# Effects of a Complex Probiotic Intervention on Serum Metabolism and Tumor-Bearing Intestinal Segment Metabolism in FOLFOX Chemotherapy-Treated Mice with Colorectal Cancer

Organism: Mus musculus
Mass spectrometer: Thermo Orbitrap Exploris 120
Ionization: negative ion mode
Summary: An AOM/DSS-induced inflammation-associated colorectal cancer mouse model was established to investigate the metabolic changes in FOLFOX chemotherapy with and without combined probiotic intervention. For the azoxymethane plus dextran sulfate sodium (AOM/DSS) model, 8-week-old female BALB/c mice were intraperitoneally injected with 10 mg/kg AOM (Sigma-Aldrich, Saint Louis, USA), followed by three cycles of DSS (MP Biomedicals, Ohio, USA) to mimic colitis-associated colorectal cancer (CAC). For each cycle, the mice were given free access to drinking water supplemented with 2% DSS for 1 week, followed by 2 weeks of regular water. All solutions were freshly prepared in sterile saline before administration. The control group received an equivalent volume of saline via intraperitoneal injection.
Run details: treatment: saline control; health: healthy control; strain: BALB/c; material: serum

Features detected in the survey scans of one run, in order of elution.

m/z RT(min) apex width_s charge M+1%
609.470 0.85 1.2e5 6 - -
378.175 0.85 1.0e5 5 - -
239.058 0.85 9.7e4 17 - -
212.979 0.86 1.3e6 9 - -
325.237 0.86 9.8e5 3 - -
174.055 0.86 8.9e5 3 - -
329.232 0.86 6.4e5 5 1 25
171.985 0.86 5.7e5 10 - -
227.091 0.86 4.1e5 3 - -
300.986 0.86 3.3e5 6 - -
307.003 0.86 2.6e5 7 - -
595.491 0.86 2.3e5 9 - -
250.055 0.86 1.8e5 12 - -
344.959 0.86 1.4e5 7 - -
170.996 0.86 1.1e5 5 - -
299.185 0.86 8.3e4 3 - -
832.502 0.86 8.1e4 7 - -
240.035 0.87 1.4e6 26 - -
327.252 0.87 5.6e5 3 - -
272.991 0.87 3.4e5 11 - -
228.159 0.87 2.7e5 3 - -
345.092 0.87 2.6e5 5 - -
322.977 0.87 1.7e5 7 - -
320.072 0.87 1.5e5 4 - -
144.967 0.87 1.4e5 9 - -
254.014 0.87 1.2e5 9 - -
607.455 0.87 1.1e5 3 - -
259.190 0.88 5.0e5 3 - -
361.112 0.88 3.6e5 5 - -
389.107 0.88 3.3e5 4 - -
257.076 0.88 3.0e5 6 - -
417.025 0.88 3.0e5 7 - -
570.343 0.88 2.1e5 3 - -
229.019 0.88 1.3e5 14 - -
417.299 0.88 1.0e5 5 - -
124.040 0.88 9.1e4 15 - -
301.091 0.89 4.5e5 5 - -
555.315 0.89 4.1e5 7 1 40
287.185 0.89 3.6e5 3 - -
87.014 0.89 2.9e5 7 - -
